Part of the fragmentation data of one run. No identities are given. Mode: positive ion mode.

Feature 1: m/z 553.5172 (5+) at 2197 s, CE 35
322.314  3; 412.787  3; 435.277  5; 437.451  5; 453.213  2; 465.600  5
494.206  3; 506.940  2; 517.345  4; 520.713  28; 522.438  2; 526.505  10
543.584  3; 579.088  3; 583.105  51; 611.550  8; 620.699  15; 642.159  3
646.595  8; 650.642  100; 651.646  2; 658.707  4; 662.567  2; 701.638  3
734.003  5; 739.599  8; 740.556  2; 777.481  6; 888.545  3; 905.560  2
1900.525  2; 1923.598  2; 1972.226  2; 1973.268  3; 1991.005  9; 1997.259  4

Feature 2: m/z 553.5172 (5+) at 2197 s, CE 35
322.341  2; 412.821  2; 431.807  3; 435.398  4; 437.609  7; 444.663  1
453.354  2; 465.684  6; 494.446  1; 517.297  5; 520.696  22; 521.388  2
522.168  2; 526.576  8; 544.149  3; 572.259  1; 576.381  2; 579.149  3
583.205  37; 600.325  3; 611.610  8; 620.742  12; 642.330  2; 646.594  8
650.710  100; 651.944  3; 658.493  3; 662.739  2; 733.970  2; 739.884  10
777.330  4; 905.692  2; 1967.966  3; 1976.736  17; 1978.010  8; 1983.378  8

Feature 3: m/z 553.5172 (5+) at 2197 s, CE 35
322.334  2; 412.654  2; 435.355  4; 437.279  4; 465.636  4; 494.164  3
517.391  5; 520.650  25; 522.084  3; 526.480  10; 544.260  3; 572.170  2
576.451  2; 578.994  3; 583.075  41; 611.462  11; 620.543  12; 646.228  8
650.608  100; 651.670  2; 658.581  4; 662.498  2; 701.787  3; 728.170  2
733.962  3; 739.663  9; 777.291  6; 905.645  2; 1868.208  3; 1931.984  2
1933.239  5; 1934.568  3; 1936.766  2; 1990.400  3; 1997.065  2; 1999.451  3

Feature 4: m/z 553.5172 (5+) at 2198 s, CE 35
322.305  2; 426.100  2; 431.705  3; 435.399  5; 437.441  5; 453.353  2
465.742  5; 494.357  3; 517.331  5; 519.490  2; 520.719  24; 521.497  3
526.516  13; 543.209  1; 544.097  4; 579.250  3; 583.153  44; 600.628  2
611.720  10; 620.734  14; 642.022  3; 646.418  7; 647.145  3; 650.622  100
651.409  5; 652.536  2; 658.526  4; 662.505  3; 701.551  4; 734.132  2
739.594  8; 740.333  4; 777.584  5; 888.579  2; 905.709  2; 1914.118  2

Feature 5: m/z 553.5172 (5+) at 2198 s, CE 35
322.295  3; 412.839  2; 435.479  5; 437.457  4; 465.618  6; 487.249  2
489.706  2; 494.269  2; 517.153  6; 520.691  28; 521.974  5; 526.441  10
543.803  4; 576.291  2; 583.125  39; 611.440  10; 620.586  13; 641.917  3
646.312  9; 650.598  100; 651.209  5; 658.685  3; 662.571  2; 701.540  2
734.046  3; 739.751  6; 777.283  7; 815.127  2; 888.567  2; 905.612  4
1938.796  2; 1959.202  2; 1986.632  2; 1988.272  7; 1995.245  5; 1997.736  14

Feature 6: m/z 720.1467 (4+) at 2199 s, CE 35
422.411  3; 428.365  5; 484.098  5; 520.227  3; 520.904  3; 528.581  3
608.740  3; 613.823  3; 637.864  6; 649.787  3; 659.148  5; 666.226  15
670.505  6; 679.521  2; 693.695  6; 698.314  98; 699.742  3; 701.166  2
774.522  3; 782.294  4; 812.007  4; 817.943  81; 819.219  3; 843.546  4
875.812  2; 876.515  3; 888.065  100; 889.299  2; 911.952  7; 912.679  9
920.263  4; 930.609  8; 973.899  9; 1018.476  4; 1975.840  4; 1995.355  4

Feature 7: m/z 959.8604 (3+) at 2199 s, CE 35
524.399  11; 681.989  11; 682.605  7; 732.751  11; 768.379  7; 773.281  11
782.062  37; 782.771  28; 843.509  17; 893.403  8; 920.153  12; 920.793  11
930.549  27; 942.595  7; 1018.369  29; 1019.281  7; 1039.685  26; 1040.765  16
1055.670  10; 1074.626  8; 1075.400  9; 1124.361  19; 1125.411  8; 1160.557  14
1225.754  14; 1226.524  30; 1315.715  100; 1316.715  61; 1317.785  13; 1331.032  18
1331.900  7; 1414.781  7; 1937.599  9; 1948.149  10; 1959.008  10; 1990.336  32

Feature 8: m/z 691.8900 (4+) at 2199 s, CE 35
322.312  2; 435.417  3; 506.841  2; 549.906  6; 582.962  18; 620.700  28
642.448  2; 646.313  13; 647.280  5; 650.658  100; 651.676  4; 652.485  3
658.777  12; 662.449  3; 676.495  2; 679.063  3; 680.703  2; 728.188  2
733.842  4; 739.837  4; 777.595  17; 809.562  4; 815.131  29; 823.985  2
867.213  27; 873.572  12; 874.430  3; 878.082  2; 888.483  2; 905.567  4
906.705  2; 930.195  2; 1966.513  5; 1971.558  5; 1981.789  2; 1984.582  2

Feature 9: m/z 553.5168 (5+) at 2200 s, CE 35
322.276  2; 430.454  2; 431.807  4; 435.463  5; 437.483  4; 465.668  7
517.416  4; 520.722  32; 525.803  2; 526.573  15; 543.944  5; 578.932  3
583.191  52; 611.672  10; 614.661  2; 620.769  17; 642.086  2; 646.355  8
647.150  3; 650.720  100; 651.738  2; 658.651  4; 662.495  2; 701.795  4
734.107  4; 739.553  4; 740.253  6; 777.538  5; 905.624  3; 1888.186  3
1921.222  2; 1932.047  3; 1967.778  4; 1971.336  5; 1973.090  2; 1997.602  5

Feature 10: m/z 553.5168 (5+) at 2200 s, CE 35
322.294  2; 425.943  2; 435.347  5; 437.271  4; 453.387  2; 465.615  7
494.418  4; 517.283  7; 519.537  3; 520.652  34; 526.478  8; 543.812  3
583.048  45; 607.282  2; 611.560  7; 620.623  14; 646.215  8; 647.090  2
650.608  100; 652.042  3; 653.137  2; 658.644  3; 662.702  3; 701.715  2
739.603  8; 777.300  5; 905.722  2; 1940.462  3; 1941.443  3; 1952.298  4
1955.444  9; 1973.362  2; 1986.946  3; 1989.606  9; 1992.063  18; 1993.403  3

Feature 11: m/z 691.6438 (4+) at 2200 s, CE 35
322.332  3; 506.902  2; 549.905  3; 582.940  22; 620.742  31; 646.344  14
647.157  8; 650.102  3; 650.716  100; 651.968  3; 658.775  9; 662.597  2
679.302  2; 734.039  2; 739.568  5; 740.283  2; 777.175  5; 777.832  8
809.350  7; 811.306  2; 815.207  31; 824.434  3; 861.320  3; 867.223  23
873.265  14; 874.176  4; 905.656  9; 930.497  5; 1957.538  8; 1959.851  3
1967.616  22; 1982.661  2; 1987.593  4; 1988.561  3; 1994.125  3; 1996.663  4

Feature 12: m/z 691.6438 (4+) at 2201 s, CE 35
322.240  4; 435.393  2; 549.982  3; 583.042  16; 620.806  28; 646.625  17
647.727  3; 650.749  100; 652.092  2; 658.823  10; 662.502  2; 670.306  2
680.443  3; 683.388  2; 728.316  3; 734.337  2; 739.769  4; 771.620  3
777.474  18; 809.324  4; 815.226  34; 824.471  2; 867.321  22; 868.037  3
873.074  3; 873.768  11; 892.570  1; 905.512  4; 906.496  3; 930.321  2
1018.688  2; 1899.578  3; 1944.792  2; 1976.058  2; 1985.189  3; 1988.679  5

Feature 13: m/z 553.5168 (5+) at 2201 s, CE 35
322.305  3; 430.484  3; 431.925  3; 435.322  5; 437.292  2; 465.840  7
494.336  3; 517.330  4; 520.723  34; 521.504  5; 526.739  10; 544.015  4
576.980  2; 579.582  2; 583.205  39; 611.483  6; 612.123  5; 620.729  14
642.085  2; 646.632  9; 650.758  100; 651.918  2; 658.505  2; 662.560  2
701.829  3; 733.972  4; 739.737  6; 740.412  3; 771.654  2; 777.456  5
1925.288  5; 1953.781  6; 1977.924  6; 1989.100  2; 1997.000  2; 1999.400  2

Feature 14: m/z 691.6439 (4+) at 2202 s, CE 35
322.364  2; 435.472  2; 550.203  2; 582.931  15; 620.733  27; 646.538  13
647.496  3; 650.688  100; 651.841  3; 654.882  2; 658.721  9; 665.692  2
677.876  2; 679.985  3; 681.074  2; 683.398  2; 736.511  2; 739.688  5
740.443  2; 771.734  2; 777.511  13; 791.581  2; 809.666  3; 815.283  27
861.407  2; 867.350  23; 873.584  17; 877.956  2; 905.549  5; 906.517  3
930.379  3; 1858.233  9; 1957.936  2; 1975.779  2; 1992.115  27; 1999.774  10

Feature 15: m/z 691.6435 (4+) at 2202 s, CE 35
322.338  2; 435.317  2; 549.830  3; 582.974  18; 620.693  24; 621.707  2
646.548  16; 647.627  2; 650.732  100; 652.921  2; 658.708  9; 662.649  3
683.625  2; 701.449  2; 733.918  3; 740.002  3; 777.440  11; 778.266  3
791.514  2; 815.045  17; 815.731  13; 824.197  1; 867.302  19; 868.137  2
873.522  11; 874.504  3; 877.915  2; 905.528  5; 906.505  2; 930.766  3
1814.123  2; 1845.552  3; 1948.191  2; 1956.323  3; 1977.341  4; 1997.295  2

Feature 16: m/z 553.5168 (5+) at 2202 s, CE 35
322.336  2; 431.762  2; 435.317  4; 437.515  6; 465.752  7; 494.210  3
517.408  7; 520.766  34; 522.067  3; 526.623  14; 544.160  3; 579.025  2
582.779  8; 583.382  28; 584.178  2; 611.520  10; 614.870  2; 620.693  11
641.937  2; 646.581  11; 650.773  100; 658.853  5; 662.627  3; 701.812  4
734.105  3; 739.557  7; 740.334  5; 777.357  3; 778.071  2; 905.604  2
1939.453  10; 1948.101  2; 1978.823  3; 1986.369  3; 1998.647  2; 1999.314  3

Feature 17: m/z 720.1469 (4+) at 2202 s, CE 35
339.229  3; 428.268  4; 484.085  4; 520.263  5; 637.973  5; 649.520  3
659.168  5; 666.211  13; 670.400  6; 679.449  4; 698.264  100; 699.950  4
782.392  6; 811.944  4; 817.736  53; 818.376  26; 875.651  7; 888.010  82
912.030  6; 912.635  5; 913.352  3; 920.164  3; 920.885  3; 930.654  7
973.677  4; 974.430  4; 1018.314  3; 1039.563  3; 1862.753  5; 1890.932  6
1907.688  18; 1964.446  6; 1974.968  7; 1983.857  9; 1995.554  3; 1997.172  13

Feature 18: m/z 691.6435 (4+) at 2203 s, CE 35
322.383  4; 549.865  6; 582.983  20; 620.601  29; 646.384  21; 647.077  4
650.605  100; 654.915  6; 658.784  17; 662.543  6; 666.124  4; 669.545  5
678.316  4; 679.529  5; 680.497  5; 682.799  4; 739.632  4; 777.375  22
809.297  5; 810.965  14; 811.698  6; 815.121  34; 861.493  3; 867.100  28
872.980  31; 873.830  32; 877.760  4; 892.312  14; 905.663  8; 930.061  5
1880.411  4; 1942.723  11; 1975.578  6; 1983.274  11; 1990.711  4; 1999.004  5

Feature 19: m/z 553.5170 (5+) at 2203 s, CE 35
322.250  2; 412.769  2; 431.803  2; 435.364  5; 437.585  7; 465.713  7
494.332  5; 506.805  2; 517.334  7; 520.713  31; 521.771  4; 526.676  11
543.965  2; 579.013  2; 583.012  26; 583.632  14; 611.664  8; 614.740  2
620.755  8; 646.631  11; 650.719  100; 652.342  2; 658.618  6; 662.547  3
701.657  4; 728.209  3; 734.059  2; 739.924  10; 777.461  4; 905.581  2
1915.710  4; 1919.780  2; 1926.491  2; 1962.012  3; 1973.388  3; 1981.429  4

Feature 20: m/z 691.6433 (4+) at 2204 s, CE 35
322.330  3; 550.012  3; 583.059  23; 620.709  34; 646.479  19; 647.324  4
650.753  100; 655.225  4; 658.793  8; 662.543  4; 733.898  3; 739.602  6
752.145  3; 777.495  11; 809.744  4; 811.495  5; 815.088  28; 815.756  16
867.334  35; 868.198  4; 873.678  19; 874.545  5; 892.746  4; 905.890  3
1903.917  3; 1909.709  5; 1932.258  7; 1938.665  24; 1969.464  5; 1980.986  6
1986.087  3; 1990.644  4; 1993.115  3; 1994.289  6; 1995.556  4; 1998.803  18

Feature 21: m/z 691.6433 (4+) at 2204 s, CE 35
435.416  4; 549.801  5; 582.980  22; 620.708  27; 646.317  13; 647.011  4
650.564  100; 651.221  7; 655.308  8; 658.658  10; 662.520  5; 679.722  4
734.183  4; 736.844  4; 739.636  5; 777.292  17; 809.415  8; 811.010  13
811.969  7; 815.032  32; 853.527  4; 867.143  26; 872.464  4; 873.212  62
873.941  22; 877.499  7; 878.277  4; 892.138  9; 905.605  5; 1896.436  8
1911.867  6; 1947.724  15; 1965.496  4; 1982.886  4; 1983.560  5; 1998.856  8

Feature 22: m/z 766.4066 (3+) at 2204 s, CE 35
373.135  9; 445.443  6; 509.428  46; 551.486  31; 622.105  9; 640.810  7
679.084  27; 705.001  5; 717.669  6; 739.684  5; 752.993  8; 755.105  9
874.030  21; 889.701  5; 941.427  13; 963.220  100; 1017.662  15; 1055.505  5
1075.813  25; 1280.593  41; 1281.722  14; 1732.721  6; 1790.417  5; 1849.716  5
1891.517  5; 1937.683  16; 1946.239  13; 1955.021  74; 1961.499  8; 1966.883  22
1976.179  5; 1979.033  6; 1989.666  9; 1994.656  13; 1995.661  7; 1997.629  14

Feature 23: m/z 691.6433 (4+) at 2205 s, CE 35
322.216  3; 435.400  3; 549.767  2; 573.740  2; 583.099  17; 620.637  24
621.309  9; 646.639  16; 647.560  3; 650.801  100; 652.426  2; 655.657  2
658.683  11; 676.776  2; 734.048  2; 739.915  4; 752.283  2; 777.545  15
791.767  2; 809.500  5; 815.182  21; 815.826  5; 824.332  2; 861.610  2
867.440  28; 873.890  17; 874.862  3; 905.497  4; 931.092  2; 1895.751  6
1917.425  6; 1925.428  3; 1938.425  2; 1965.776  2; 1971.001  2; 1978.044  2

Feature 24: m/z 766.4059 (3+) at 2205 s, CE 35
373.297  12; 445.480  11; 509.516  65; 551.456  33; 622.099  16; 640.869  6
678.960  21; 679.623  7; 717.779  12; 739.805  6; 743.918  6; 753.418  8
754.336  7; 780.595  6; 874.203  29; 889.385  7; 899.071  6; 941.433  14
963.218  99; 1017.570  16; 1018.624  7; 1036.436  7; 1055.518  7; 1075.593  18
1280.600  48; 1281.515  15; 1883.982  10; 1893.327  18; 1939.073  6; 1966.675  13
1971.861  6; 1979.553  100; 1987.609  7; 1995.498  8; 1997.276  6; 1998.549  37

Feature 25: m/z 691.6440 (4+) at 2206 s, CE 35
583.049  17; 620.604  39; 646.316  7; 647.136  8; 650.549  95; 651.408  8
654.669  6; 655.599  8; 658.479  14; 670.785  4; 678.279  5; 679.192  5
680.203  6; 733.917  7; 736.643  4; 739.715  5; 752.248  5; 777.357  14
807.017  4; 810.687  5; 811.348  26; 815.019  27; 867.148  28; 873.333  100
874.318  11; 877.354  6; 878.004  6; 892.063  11; 892.776  9; 905.527  7
1929.466  6; 1973.622  8; 1978.591  10; 1979.784  6; 1989.602  6; 1997.807  14

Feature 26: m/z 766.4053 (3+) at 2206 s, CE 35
373.304  7; 467.400  11; 509.264  26; 551.438  18; 678.927  9; 704.937  7
710.768  7; 731.598  7; 738.627  10; 744.205  12; 748.176  9; 753.864  12
823.697  10; 856.296  8; 873.975  13; 874.938  8; 941.299  15; 963.037  62
963.660  9; 1017.547  13; 1075.518  9; 1118.573  8; 1280.678  27; 1920.191  8
1932.579  46; 1940.559  15; 1951.254  9; 1967.702  22; 1968.792  7; 1981.530  9
1984.511  10; 1988.286  76; 1990.340  49; 1991.483  100; 1994.823  8; 1998.004  8

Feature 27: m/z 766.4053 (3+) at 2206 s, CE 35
373.256  8; 445.389  8; 467.320  3; 509.533  40; 551.466  17; 552.320  4
622.060  10; 641.041  5; 679.271  16; 704.891  3; 717.769  4; 776.562  4
874.281  14; 889.586  3; 899.940  3; 941.490  10; 942.490  3; 963.350  54
964.117  8; 1017.686  10; 1018.587  3; 1055.317  4; 1075.824  23; 1076.844  4
1280.598  33; 1281.586  15; 1409.196  4; 1885.230  9; 1944.667  8; 1959.609  46
1961.848  7; 1965.545  11; 1989.195  9; 1996.593  5; 1997.233  3; 1999.674  100

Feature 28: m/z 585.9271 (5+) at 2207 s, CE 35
435.316  4; 477.832  4; 501.545  6; 506.084  6; 534.732  5; 549.835  8
553.086  36; 555.229  4; 557.483  4; 567.153  21; 568.599  6; 569.607  4
572.819  5; 573.536  6; 575.552  5; 604.115  5; 623.962  15; 636.839  11
637.650  4; 652.215  12; 674.504  7; 680.453  5; 686.771  11; 691.168  100
730.152  7; 787.891  6; 793.896  5; 831.354  6; 1896.811  6; 1906.845  5
1912.080  10; 1942.567  4; 1950.242  5; 1952.738  41; 1962.597  43; 1996.300  4

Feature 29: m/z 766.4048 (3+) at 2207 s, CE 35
373.261  22; 445.522  18; 501.237  14; 509.474  100; 551.512  51; 622.022  24
640.944  14; 678.991  29; 874.159  44; 889.523  13; 899.473  24; 941.463  14
963.008  98; 963.725  71; 1017.884  25; 1075.835  59; 1280.616  85; 1281.773  29
1765.500  12; 1798.686  44; 1815.335  13; 1912.215  16; 1916.057  13; 1924.658  16
1937.106  21; 1950.906  39; 1952.212  11; 1960.990  34; 1967.673  21; 1989.398  20
1990.049  18; 1991.214  12; 1993.665  89; 1995.099  12; 1997.994  23; 1999.692  13

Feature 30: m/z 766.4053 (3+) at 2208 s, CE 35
509.275  60; 551.510  42; 622.053  15; 640.885  18; 679.011  18; 716.864  14
831.323  14; 874.004  37; 889.732  16; 908.464  14; 941.491  22; 963.148  92
1017.733  29; 1055.732  19; 1075.553  42; 1280.552  63; 1832.188  35; 1898.209  17
1924.592  15; 1935.084  20; 1936.905  23; 1942.371  15; 1943.603  28; 1961.677  31
1964.760  21; 1968.804  35; 1969.582  50; 1974.800  18; 1979.700  100; 1980.417  17
1981.728  19; 1984.655  30; 1987.559  14; 1992.285  50; 1994.941  45; 1995.776  37

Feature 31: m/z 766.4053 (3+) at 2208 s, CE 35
373.265  14; 445.359  8; 467.387  12; 509.677  53; 551.455  24; 552.383  7
640.813  8; 679.003  16; 874.150  25; 889.513  11; 890.738  8; 941.438  11
942.491  7; 963.468  83; 1017.717  9; 1018.770  7; 1036.537  9; 1075.890  33
1076.692  9; 1280.569  37; 1281.617  18; 1801.769  18; 1912.103  100; 1927.974  9
1943.260  8; 1952.372  8; 1954.966  8; 1962.139  17; 1963.796  14; 1968.090  7
1981.966  13; 1983.360  15; 1984.564  7; 1988.821  21; 1990.418  12; 1992.027  33

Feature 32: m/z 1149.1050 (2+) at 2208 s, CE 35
551.418  31; 889.723  20; 941.439  31; 954.411  15; 963.282  46; 1017.606  100
1018.776  40; 1055.414  16; 1075.528  17; 1076.164  22; 1242.782  15; 1280.539  75
1281.643  34; 1311.137  11; 1323.498  12; 1356.816  49; 1357.785  19; 1669.035  11
1746.874  52; 1747.852  23; 1796.961  14; 1797.987  12; 1910.440  14; 1916.429  30
1925.095  49; 1926.077  38; 1942.073  77; 1943.107  15; 1953.615  11; 1978.932  18
1981.897  69; 1983.782  24; 1985.664  11; 1990.100  17; 1991.338  12; 1992.239  13

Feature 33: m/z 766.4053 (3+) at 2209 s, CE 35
373.315  13; 445.723  14; 467.283  8; 509.680  73; 551.455  28; 552.430  12
622.286  15; 641.175  14; 679.231  23; 705.198  7; 717.971  12; 752.523  7
835.362  6; 874.318  31; 875.109  8; 889.541  9; 890.647  8; 941.419  11
942.581  8; 963.486  100; 964.266  39; 1017.671  14; 1018.671  12; 1075.971  29
1076.719  9; 1280.650  39; 1281.620  38; 1282.518  13; 1937.582  25; 1959.754  13
1966.372  8; 1969.550  54; 1974.042  7; 1982.411  8; 1984.878  7; 1987.932  7

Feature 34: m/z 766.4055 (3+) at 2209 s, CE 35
445.464  16; 509.413  40; 551.561  18; 734.522  10; 737.009  18; 744.705  13
747.903  17; 751.703  12; 754.736  15; 755.436  18; 757.476  12; 865.373  12
873.918  15; 963.094  99; 1075.701  12; 1280.522  39; 1844.426  15; 1848.026  47
1887.860  21; 1913.499  42; 1931.445  23; 1932.256  23; 1946.186  75; 1949.524  22
1950.823  16; 1958.556  16; 1961.200  13; 1965.780  15; 1966.902  15; 1973.272  32
1977.198  37; 1985.064  30; 1986.805  30; 1991.622  16; 1992.962  100; 1999.243  24

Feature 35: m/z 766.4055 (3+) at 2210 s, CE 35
373.334  26; 467.260  10; 509.484  99; 551.496  47; 552.512  10; 622.125  16
641.023  11; 679.198  38; 755.484  8; 874.175  27; 889.510  9; 941.559  21
954.378  9; 963.064  56; 963.712  100; 1017.673  20; 1075.512  22; 1076.302  27
1263.657  9; 1280.605  59; 1281.727  21; 1882.557  16; 1939.100  19; 1942.739  13
1954.701  53; 1955.926  20; 1958.032  18; 1971.611  71; 1973.259  43; 1975.531  68
1983.670  25; 1985.753  15; 1986.687  64; 1993.763  35; 1999.091  56; 1999.767  13

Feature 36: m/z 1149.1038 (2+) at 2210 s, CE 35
373.301  6; 551.504  14; 889.647  8; 941.504  16; 942.521  8; 954.696  8
963.358  33; 1017.682  53; 1018.733  13; 1020.700  7; 1075.514  9; 1076.233  14
1242.797  8; 1280.506  39; 1281.719  23; 1349.152  8; 1356.842  23; 1357.898  16
1669.064  8; 1746.806  29; 1747.949  14; 1899.694  7; 1925.101  26; 1926.076  32
1931.011  10; 1936.921  12; 1942.957  32; 1960.744  6; 1966.504  11; 1968.763  100
1977.449  7; 1987.193  6; 1990.717  83; 1992.243  12; 1996.366  11; 1997.808  19

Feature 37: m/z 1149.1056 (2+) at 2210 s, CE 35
551.330  21; 941.525  40; 963.061  41; 1017.697  96; 1055.408  22; 1075.570  30
1119.640  17; 1122.588  15; 1222.517  35; 1242.742  17; 1280.634  77; 1300.550  31
1311.436  19; 1322.851  22; 1356.759  35; 1408.582  16; 1669.097  27; 1746.931  45
1822.135  24; 1842.799  39; 1919.787  27; 1925.014  62; 1926.992  78; 1931.269  57
1942.557  17; 1954.749  22; 1958.450  19; 1964.057  100; 1965.052  64; 1969.087  43
1980.085  20; 1981.260  92; 1982.683  60; 1985.434  16; 1989.668  40; 1993.377  72

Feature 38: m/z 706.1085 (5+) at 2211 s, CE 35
355.820  23; 613.319  7; 664.681  8; 669.545  8; 684.231  7; 691.084  12
692.538  17; 694.051  39; 695.219  14; 696.388  29; 697.099  10; 747.490  8
754.418  9; 771.620  7; 799.944  12; 829.605  7; 830.529  12; 835.803  9
850.203  19; 872.272  8; 878.274  18; 883.254  16; 891.501  11; 892.321  7
902.474  15; 921.082  22; 934.526  24; 939.875  77; 940.485  100; 1187.258  7
1916.395  13; 1933.401  15; 1967.212  9; 1974.018  24; 1985.192  23; 1994.460  16

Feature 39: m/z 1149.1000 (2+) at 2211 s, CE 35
551.516  28; 889.635  19; 941.351  52; 954.781  15; 963.395  84; 1017.643  100
1018.734  48; 1075.837  32; 1131.202  13; 1132.475  12; 1242.645  20; 1280.543  92
1281.720  25; 1301.250  11; 1348.906  13; 1356.767  49; 1357.821  30; 1668.906  13
1669.984  14; 1693.586  39; 1746.844  50; 1747.757  25; 1796.935  21; 1903.526  27
1908.268  25; 1925.024  71; 1926.043  47; 1942.737  15; 1943.865  12; 1950.581  52
1958.283  14; 1967.953  14; 1973.539  25; 1975.556  33; 1980.749  11; 1988.188  46

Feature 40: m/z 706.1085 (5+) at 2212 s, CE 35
355.753  10; 514.302  6; 669.432  6; 682.076  7; 684.268  7; 687.302  7
689.632  9; 690.977  7; 692.311  23; 693.847  26; 694.763  8; 695.652  7
696.662  19; 725.001  6; 821.628  8; 849.896  11; 878.299  9; 883.225  8
891.334  6; 892.221  6; 902.356  6; 915.306  7; 921.076  10; 934.714  7
939.555  6; 940.191  100; 1849.927  9; 1862.948  11; 1917.398  8; 1940.001  11
1953.223  11; 1954.812  6; 1966.958  17; 1972.016  8; 1980.432  18; 1996.700  21

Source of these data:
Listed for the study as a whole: food metagenome, blank sample
Mass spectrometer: LTQ-FT (Thermo Fisher Scientific)
Sample: food: Bread; organism: food metagenome
Data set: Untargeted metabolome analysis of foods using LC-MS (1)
